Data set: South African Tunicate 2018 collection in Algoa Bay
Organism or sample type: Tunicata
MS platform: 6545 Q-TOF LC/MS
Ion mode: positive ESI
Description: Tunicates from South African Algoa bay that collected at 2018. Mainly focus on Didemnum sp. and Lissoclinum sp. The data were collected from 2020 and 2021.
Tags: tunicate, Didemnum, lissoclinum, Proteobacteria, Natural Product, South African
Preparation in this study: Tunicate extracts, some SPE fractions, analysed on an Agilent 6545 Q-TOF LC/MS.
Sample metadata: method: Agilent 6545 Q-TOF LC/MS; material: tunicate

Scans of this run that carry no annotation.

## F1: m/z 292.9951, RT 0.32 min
136.9668=8
154.9777=76
172.9883=61
214.9810=100
232.9917=83

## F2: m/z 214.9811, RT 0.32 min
136.9669=5
139.9543=4
154.9778=100
157.9647=3
172.9883=94
214.9810=19

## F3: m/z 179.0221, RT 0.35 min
101.0032=10
119.0010=4
134.9559=5
137.0117=64
146.9957=7
150.9510=10
155.0222=27
155.9788=4
165.0066=100
173.9894=4

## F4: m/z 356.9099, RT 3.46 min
90.9766=100
158.9638=3
220.9345=75
288.9217=31

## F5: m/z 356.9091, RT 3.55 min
90.9766=100
158.9641=6
188.9619=2
220.9344=77
288.9216=33

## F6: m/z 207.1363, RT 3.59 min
83.0604=4
96.8674=4
148.0862=8
149.1325=14
165.1138=8
179.0840=5
185.8058=4
189.1643=7
190.0980=7
207.1364=100

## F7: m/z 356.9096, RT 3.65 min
90.9767=100
158.9642=4
220.9346=83
288.9221=33

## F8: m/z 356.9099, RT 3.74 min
90.9766=100
158.9641=5
220.9345=89
288.8903=3
288.9216=37
293.0575=2

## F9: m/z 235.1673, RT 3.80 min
87.1030=2
99.9868=2
117.9976=3
128.8947=2
152.9471=12
170.9576=14
178.9904=2
193.9738=3
215.2069=2
235.1669=100

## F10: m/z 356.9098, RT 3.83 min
90.9767=100
158.9638=3
220.9347=82
220.9563=4
288.9218=34

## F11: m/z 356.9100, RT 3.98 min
90.9766=100
158.9641=3
220.9345=74
288.9214=32

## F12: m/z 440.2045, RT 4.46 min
119.0853=9
182.0093=4
184.0734=22
185.1532=14
299.2565=5
345.8657=4
440.2018=100

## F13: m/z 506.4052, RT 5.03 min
86.0964=3
104.1069=100
132.1018=17
506.4048=90

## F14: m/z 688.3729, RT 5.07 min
86.0964=34
104.1069=3
124.9995=5
146.9816=6
184.0732=100
233.2367=2
461.3246=3
505.3041=27
629.3298=38
670.3436=2

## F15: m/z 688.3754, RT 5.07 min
86.0964=27
104.1072=3
124.9995=6
146.9817=5
184.0732=100
505.3135=15
629.3293=29
688.3788=16

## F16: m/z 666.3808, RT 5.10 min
86.0965=18
104.1069=3
109.0645=2
124.9998=7
146.9815=5
184.0732=100
483.3069=27
607.2988=22
630.4117=2
666.3854=9

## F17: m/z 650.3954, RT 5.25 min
86.0966=10
104.1067=3
124.9997=4
184.0732=100

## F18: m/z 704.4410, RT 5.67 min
86.0964=22
124.9996=4
146.9817=3
184.0731=100
521.3799=15
645.3728=33
704.4432=13

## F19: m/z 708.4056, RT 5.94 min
86.0964=31
124.9999=4
146.9812=16
184.0730=100
367.0957=2
525.3539=84
644.4332=4
649.3464=63
649.4492=3

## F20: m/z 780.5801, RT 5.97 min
86.0964=15
124.9995=5
146.9814=10
184.0731=100
597.4847=4
721.4799=3

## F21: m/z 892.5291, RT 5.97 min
86.0966=22
104.1070=4
124.9994=8
146.9814=4
184.0731=100
185.0763=3
635.3713=2
709.4630=12
833.4527=8
892.5298=7

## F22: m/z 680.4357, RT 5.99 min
86.0964=22
124.9999=5
146.9819=8
184.0732=100
497.3593=36
621.3521=39
680.4399=17

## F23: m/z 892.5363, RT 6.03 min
86.0964=21
104.1073=3
124.9998=5
146.9811=3
184.0731=100
185.0750=3
709.4617=11
769.1611=2
833.4584=8
892.5261=5

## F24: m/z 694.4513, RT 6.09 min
86.0964=22
104.1070=3
124.9996=4
146.9816=32
184.0731=100
185.0767=2
477.2746=2
511.3759=28
635.3703=11
694.4459=16

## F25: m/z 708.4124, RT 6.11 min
86.0964=33
124.9999=3
146.9816=12
184.0731=60
441.2390=2
525.3544=100
644.4273=3
649.3467=69
708.4137=10

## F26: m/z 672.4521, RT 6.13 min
86.0964=15
104.1069=2
124.9997=4
146.9814=6
184.0731=100
489.3545=15
613.3472=20

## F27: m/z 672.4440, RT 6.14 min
86.0965=17
104.1066=3
124.9998=4
146.9815=8
184.0732=100
489.3544=18
613.3464=20

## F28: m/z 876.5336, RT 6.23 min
86.0965=16
125.0000=6
150.9745=2
184.0732=100
528.3965=2
693.4655=10
817.4589=8
876.5246=3

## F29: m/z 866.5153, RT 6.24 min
86.0965=34
104.1066=5
124.9995=10
146.9817=8
184.0731=100
353.3717=5
362.3833=5
683.4543=14
807.4510=13
866.5221=7

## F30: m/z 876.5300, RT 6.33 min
86.0964=26
125.0002=5
146.9818=3
184.0731=100
185.0765=3
658.8214=2
693.4669=23
750.2612=2
817.4645=15
876.5315=8

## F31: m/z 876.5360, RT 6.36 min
86.0964=22
104.1070=2
124.9995=4
184.0731=100
185.0773=3
186.0761=2
693.4658=22
817.4657=12
817.6562=2
876.5324=6

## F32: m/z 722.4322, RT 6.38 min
86.0964=34
124.9999=4
146.9816=12
184.0730=47
245.1140=2
539.3699=100
663.3627=69
722.4383=11

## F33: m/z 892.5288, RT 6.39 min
86.0963=21
104.1069=4
124.9996=6
146.9812=7
184.0731=100
663.4230=6
709.4670=10
787.4147=4
833.4586=6
892.5305=6

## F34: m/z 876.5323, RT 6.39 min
86.0964=18
104.1071=4
124.9997=8
146.9819=4
184.0731=100
349.7022=2
466.9389=2
693.4664=23
817.4656=10
876.5350=5

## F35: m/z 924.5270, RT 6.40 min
86.0966=28
104.1071=3
124.9995=5
146.9816=11
184.0731=100
185.0762=3
623.3908=8
747.3881=5
865.4759=4
878.5080=4

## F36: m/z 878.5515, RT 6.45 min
86.0966=20
104.1070=4
124.9996=5
146.9821=4
184.0731=100
695.4835=16
819.4698=11
878.5434=4

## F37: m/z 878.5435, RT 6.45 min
86.0965=22
104.1070=3
124.9995=4
146.9818=6
184.0732=100
625.9891=2
649.4442=4
695.4804=13
819.4786=12
878.5464=7

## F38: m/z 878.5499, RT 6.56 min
86.0965=19
104.1069=2
124.9998=7
146.9821=3
184.0732=100
185.0762=4
695.4849=13
819.4663=6
825.1964=2
878.5482=6

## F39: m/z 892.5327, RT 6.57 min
86.0966=26
104.1070=3
124.9998=5
146.9819=10
184.0733=100
369.2022=3
663.4200=8
709.4690=11
833.4620=9
892.5286=4

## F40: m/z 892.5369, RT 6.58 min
86.0966=25
104.1067=3
124.9998=5
146.9818=8
184.0732=100
369.2051=3
663.4246=3
709.4662=13
833.4639=10
892.5333=8

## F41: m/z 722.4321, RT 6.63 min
86.0964=25
109.0647=3
124.9991=3
146.9815=14
184.0731=100
185.0769=5
539.3701=65
555.0637=3
663.3621=57
722.4331=10

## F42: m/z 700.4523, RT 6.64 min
86.0965=12
104.1069=3
124.9996=7
184.0732=100
517.3840=3
641.3701=3
700.4531=11

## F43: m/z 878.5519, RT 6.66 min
86.0964=27
104.1070=3
124.9997=4
146.9814=6
184.0731=100
649.4442=4
695.4835=16
819.4745=10
878.5457=7

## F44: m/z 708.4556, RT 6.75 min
86.0965=36
146.9811=17
184.0731=73
185.0770=4
345.4177=4
447.2750=4
497.1429=4
525.3915=100
649.3848=83
708.4528=9

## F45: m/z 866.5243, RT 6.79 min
86.0965=29
104.1069=4
124.9999=6
146.9818=7
184.0732=100
647.4224=3
683.4911=12
761.4164=2
807.4747=7
866.5314=5

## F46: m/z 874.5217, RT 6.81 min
86.0964=20
104.1066=4
124.9997=6
146.9813=5
184.0731=100
185.0766=2
691.4540=24
779.9321=2
815.4444=14
874.5267=6

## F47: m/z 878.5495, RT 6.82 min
86.0964=23
124.9998=6
146.9818=8
184.0730=100
185.0768=4
515.0933=2
649.4339=3
695.4793=16
819.4766=9
878.5571=5

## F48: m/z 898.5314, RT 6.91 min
86.0964=35
104.1070=4
124.9997=7
146.9814=6
184.0732=100
185.0769=3
389.2286=5
715.4528=61
839.4399=14
898.5413=6

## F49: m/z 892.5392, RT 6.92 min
86.0965=28
91.9073=3
104.1068=4
124.9995=7
146.9816=5
184.0731=100
647.4620=5
709.4720=12
833.4630=9
892.5380=7

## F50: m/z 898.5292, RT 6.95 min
86.0965=27
124.9996=6
146.9817=4
184.0732=100
185.0769=5
647.4938=3
715.4504=24
830.5619=2
839.4528=7
898.5263=4

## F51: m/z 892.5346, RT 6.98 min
86.0964=32
104.1065=4
124.9997=6
146.9813=11
184.0730=100
607.3963=5
633.4083=3
709.4807=8
833.4609=8
892.5471=5

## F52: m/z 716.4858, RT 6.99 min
86.0965=10
124.9997=5
184.0732=100
716.4850=12

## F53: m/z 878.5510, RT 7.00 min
86.0965=21
104.1070=3
124.9998=5
146.9818=6
184.0731=100
185.0766=3
633.4810=3
695.4820=15
819.4774=9
878.5439=6

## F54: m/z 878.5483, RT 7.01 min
86.0964=20
124.9994=5
146.9814=5
184.0731=100
185.0764=3
633.4835=3
695.4829=17
819.4719=9
878.5502=7

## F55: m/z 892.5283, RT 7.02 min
86.0964=24
104.1070=3
124.9998=4
146.9816=12
184.0731=100
185.0768=3
283.2627=5
633.4120=5
709.4869=7
833.4620=9

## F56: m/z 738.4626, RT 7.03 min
86.0963=43
146.9815=19
184.0730=71
361.2742=9
484.2944=5
555.4011=100
604.5510=5
679.3933=84
706.0509=5
738.4675=24

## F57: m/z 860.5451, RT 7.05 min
86.0964=19
124.9995=5
146.9813=3
184.0731=100
677.4735=13
801.4689=9
860.5456=5

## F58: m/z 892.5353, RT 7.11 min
86.0964=26
104.1070=3
125.0000=5
146.9816=9
184.0732=100
245.0204=3
691.4619=3
709.4917=12
833.4644=6
892.5383=6

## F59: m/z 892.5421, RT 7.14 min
86.0964=31
104.1070=3
124.9998=6
146.9814=10
184.0731=100
185.0773=4
455.1365=2
709.4963=12
833.4668=8
892.5547=5

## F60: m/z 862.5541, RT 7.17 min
86.0965=18
104.1070=3
124.9996=8
146.9815=5
184.0731=100
573.6006=3
679.4913=18
743.7249=2
803.4753=14
862.5458=4

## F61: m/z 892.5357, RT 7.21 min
86.0964=25
124.9996=6
146.9815=12
184.0731=100
185.0764=3
673.4454=4
691.4507=3
709.5029=9
833.4715=8
892.5414=4

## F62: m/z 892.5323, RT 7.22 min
86.0964=32
104.1072=3
124.9999=6
146.9816=11
184.0732=100
565.3882=3
673.4426=3
709.4992=10
833.4623=10
892.5329=6

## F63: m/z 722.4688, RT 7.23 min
86.0965=38
97.1012=2
124.9994=4
146.9816=21
184.0732=77
185.0765=13
186.0772=4
539.4068=100
663.3987=100
722.4661=13

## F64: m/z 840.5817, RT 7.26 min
83.0857=3
86.0965=18
104.1069=3
124.9996=4
146.9813=7
184.0731=100
657.5215=6
781.5126=11
840.5773=6

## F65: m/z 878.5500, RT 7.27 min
86.0965=24
104.1068=3
124.9996=6
146.9816=5
184.0732=100
633.4819=4
695.4910=10
819.4833=7
878.5479=5

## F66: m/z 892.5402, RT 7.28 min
86.0964=32
125.0000=6
146.9813=16
184.0731=100
185.0767=4
259.0340=3
691.4520=4
709.4990=13
833.4865=11
892.5353=5

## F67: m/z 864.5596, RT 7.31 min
86.0964=23
104.1069=3
124.9997=5
146.9819=3
184.0731=100
681.5076=12
805.4901=7
864.5508=5

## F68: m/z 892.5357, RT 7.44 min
86.0964=32
124.9998=7
146.9817=11
184.0732=100
185.0770=3
607.3949=3
691.4495=3
709.4966=7
833.4735=7
892.5455=5

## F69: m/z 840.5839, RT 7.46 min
83.0857=3
86.0965=19
104.1068=2
124.9997=6
146.9816=9
184.0732=100
657.5181=5
781.5161=12
840.5820=5

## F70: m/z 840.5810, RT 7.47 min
83.0858=3
86.0964=18
104.1070=2
124.9997=6
146.9817=6
184.0732=100
185.0769=2
657.5186=4
781.5140=11
840.5799=6

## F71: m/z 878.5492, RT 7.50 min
86.0964=23
124.9997=6
146.9815=8
184.0731=100
659.4700=3
695.4969=10
819.4846=10
878.5412=5

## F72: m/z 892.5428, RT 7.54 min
86.0964=33
98.9838=2
124.9995=6
146.9815=12
184.0730=100
185.0758=3
607.3909=6
649.4400=2
709.4982=8
833.4678=7

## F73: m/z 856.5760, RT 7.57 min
86.0964=24
104.1068=3
124.9996=6
146.9814=13
184.0731=100
673.5179=16
797.5142=7
856.5797=6

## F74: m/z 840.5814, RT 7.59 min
83.0855=3
86.0964=19
97.1012=2
104.1069=2
124.9995=5
146.9814=7
184.0731=100
657.5180=5
781.5148=12
840.5771=6

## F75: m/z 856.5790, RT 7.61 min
86.0964=21
104.1069=3
124.9996=6
146.9815=11
184.0731=100
673.5204=12
797.5106=6
856.5752=6

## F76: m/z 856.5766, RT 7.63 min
86.0964=20
104.1067=3
124.9998=5
146.9815=10
184.0731=100
673.5203=11
797.5120=7
856.5872=6

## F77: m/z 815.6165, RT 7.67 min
86.0964=53
97.1010=2
104.1067=2
146.9815=19
184.0731=29
185.0768=4
610.5523=3
632.5502=100
756.5394=71
815.6191=38

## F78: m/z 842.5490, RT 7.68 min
86.0964=24
104.1069=4
124.9999=5
146.9816=7
184.0731=100
185.0763=3
659.4819=42
659.5867=2
783.4717=17
842.5611=8

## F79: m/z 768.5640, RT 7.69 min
86.0964=19
95.0852=3
124.9997=6
146.9816=20
184.0731=100
185.0770=2
563.5043=3
585.4860=7
709.4797=7
768.5527=8

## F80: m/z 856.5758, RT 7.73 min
86.0964=21
104.1069=3
124.9997=5
146.9816=12
184.0732=100
673.5195=12
797.5214=6
856.5833=7

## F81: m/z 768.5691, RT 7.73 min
86.0965=17
104.1069=2
124.9996=5
146.9816=18
184.0732=100
563.5024=3
585.4867=7
709.4752=6

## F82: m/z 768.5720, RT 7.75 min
86.0964=18
104.1067=2
124.9996=6
146.9817=18
184.0731=100
185.0759=2
563.5026=3
585.4852=8
709.4764=7

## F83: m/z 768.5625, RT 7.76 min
86.0964=16
104.1068=2
124.9997=5
146.9816=17
184.0731=100
185.0769=3
563.5054=3
585.4872=7
709.4794=5
768.5538=9

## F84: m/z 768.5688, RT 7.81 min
86.0964=17
124.9998=5
146.9817=14
184.0731=100
563.5020=3
585.4850=7
709.4781=6

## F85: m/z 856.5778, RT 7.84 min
86.0964=22
104.1068=2
124.9998=7
146.9816=13
184.0731=100
185.0767=2
673.5197=12
797.5142=8
856.5732=6

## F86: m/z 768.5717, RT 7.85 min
86.0965=15
124.9998=6
146.9816=13
184.0732=100
563.5034=3
585.4852=6
709.4784=6

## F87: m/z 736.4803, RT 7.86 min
86.0965=21
125.0000=3
146.9818=7
184.0732=100
185.0766=2
553.4221=54
677.4147=40
736.4752=5

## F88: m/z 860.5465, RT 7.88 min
86.0964=15
104.1073=3
124.9999=5
184.0732=100
185.0767=3
677.4717=11
801.4691=4
860.5541=3

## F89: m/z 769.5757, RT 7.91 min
86.0965=14
125.0001=6
146.9817=7
184.0732=100
185.0766=11
329.2427=10
429.2747=7
463.3200=5
710.4844=3
769.5732=83

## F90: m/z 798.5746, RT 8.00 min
86.0965=14
124.9997=6
184.0732=100
185.0766=9
186.0773=3
427.2577=18
711.4751=2
798.5754=13

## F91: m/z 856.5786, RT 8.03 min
86.0964=19
104.1068=3
124.9995=5
146.9816=10
184.0732=100
673.5161=15
797.5129=6
856.5782=6

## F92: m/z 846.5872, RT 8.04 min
83.0854=3
86.0964=32
97.1012=3
104.1068=2
124.9994=7
146.9815=8
184.0731=100
663.5311=25
787.5197=17
846.5927=8

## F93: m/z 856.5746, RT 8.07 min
86.0965=18
104.1069=3
124.9997=5
146.9815=11
184.0731=100
673.5171=16
797.5057=9
856.5771=6

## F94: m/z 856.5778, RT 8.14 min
86.0965=20
104.1068=4
124.9994=6
146.9815=8
184.0731=100
673.5161=13
797.5070=5
856.5690=5

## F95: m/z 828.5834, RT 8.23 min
83.0857=2
86.0965=22
97.1010=3
124.9996=5
146.9817=9
184.0731=100
185.0762=3
645.4795=10
769.5145=11
828.5773=7

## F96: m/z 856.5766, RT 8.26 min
86.0965=20
104.1070=4
124.9998=4
146.9817=10
184.0731=100
185.0765=2
637.4810=2
673.5130=13
797.4959=5
856.5733=5

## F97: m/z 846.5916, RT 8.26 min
83.0857=2
86.0965=26
97.1010=3
124.9996=5
146.9821=6
184.0732=100
663.5335=32
787.5231=20
846.5914=10

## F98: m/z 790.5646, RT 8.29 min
85.1014=2
86.0965=16
104.1068=3
124.9999=5
146.9814=7
184.0732=100
185.0765=4
607.5121=5
731.4984=13
790.5649=9

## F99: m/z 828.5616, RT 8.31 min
81.0698=4
83.0856=5
86.0964=38
97.1011=4
124.9998=5
146.9815=20
184.0731=100
645.4833=53
769.4929=21
828.5692=9

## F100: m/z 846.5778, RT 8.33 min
86.0964=20
104.1068=2
124.9998=7
146.9814=3
184.0731=100
663.5339=13
787.5179=8
846.5786=6

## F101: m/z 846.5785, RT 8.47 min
86.0965=21
104.1070=2
125.0001=4
146.9816=5
184.0732=100
185.0769=2
663.5291=18
787.5175=12
846.5900=6

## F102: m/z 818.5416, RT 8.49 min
86.0965=21
104.1068=2
124.9998=6
146.9818=9
184.0732=100
196.0735=3
207.9984=3
635.4622=21
759.4559=15
818.5493=7

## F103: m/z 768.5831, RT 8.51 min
86.0965=15
124.9998=6
146.9816=11
184.0732=100
585.4688=5
709.4753=5

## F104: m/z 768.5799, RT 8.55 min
86.0964=17
104.1068=2
124.9996=5
146.9816=13
184.0731=100
563.5043=3
585.4821=7
709.4707=5

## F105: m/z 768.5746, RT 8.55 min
86.0965=16
124.9997=5
146.9817=15
184.0733=100
563.5053=3
585.4872=7
709.4716=6

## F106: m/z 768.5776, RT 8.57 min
86.0965=16
124.9999=5
146.9817=15
184.0732=100
563.4993=3
585.4874=7
709.4730=6

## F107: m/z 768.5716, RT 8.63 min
86.0965=14
124.9998=5
146.9818=15
184.0733=100
563.5030=2
585.4884=6
709.4745=5
736.5465=2

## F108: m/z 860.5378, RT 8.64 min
86.0965=35
124.9996=6
146.9816=23
184.0733=100
631.4333=26
659.4641=7
677.4700=14
755.4263=13
801.4674=4
814.5001=15

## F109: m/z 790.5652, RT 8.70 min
85.1014=2
86.0965=17
124.9997=5
146.9817=9
184.0733=100
185.0769=3
607.5032=6
731.4984=14
790.5698=7

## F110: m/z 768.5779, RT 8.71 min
86.0965=14
124.9998=5
146.9817=11
184.0732=100
563.5026=2
585.4846=4
709.4789=4

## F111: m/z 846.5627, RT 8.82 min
86.0965=34
124.9999=7
146.9817=16
184.0732=100
617.4535=22
663.4934=20
741.4458=11
787.5020=9
800.5168=11
846.5721=5

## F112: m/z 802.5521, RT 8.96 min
85.1012=2
86.0965=21
124.9998=7
146.9820=7
184.0732=100
619.4867=6
743.4963=12

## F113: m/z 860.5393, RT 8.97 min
86.0965=21
104.1068=3
124.9998=6
146.9816=10
184.0732=100
185.0767=4
511.3398=10
635.3302=10
677.4765=5
694.4052=8

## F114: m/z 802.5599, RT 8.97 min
85.1011=4
86.0965=20
98.0965=2
124.9999=5
146.9817=9
184.0732=100
619.4990=8
743.4991=16
802.5699=9

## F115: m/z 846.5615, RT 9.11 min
86.0965=25
124.9997=7
146.9815=11
184.0732=100
185.0764=3
537.3915=7
661.3815=5
663.4966=12
720.4558=4
787.4957=5

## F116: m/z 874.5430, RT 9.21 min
86.0965=22
124.9998=5
146.9818=14
184.0731=100
691.4648=16
815.4650=4

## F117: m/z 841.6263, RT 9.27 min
86.0964=46
104.1070=4
124.9997=5
146.9814=17
184.0732=65
185.0762=8
636.5692=5
658.5555=100
782.5496=67
841.6326=17

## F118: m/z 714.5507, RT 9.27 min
85.1013=4
86.0965=19
124.9997=5
146.9818=10
184.0732=100
185.0767=14
509.4909=5
531.4772=3
655.4669=17
714.5424=10
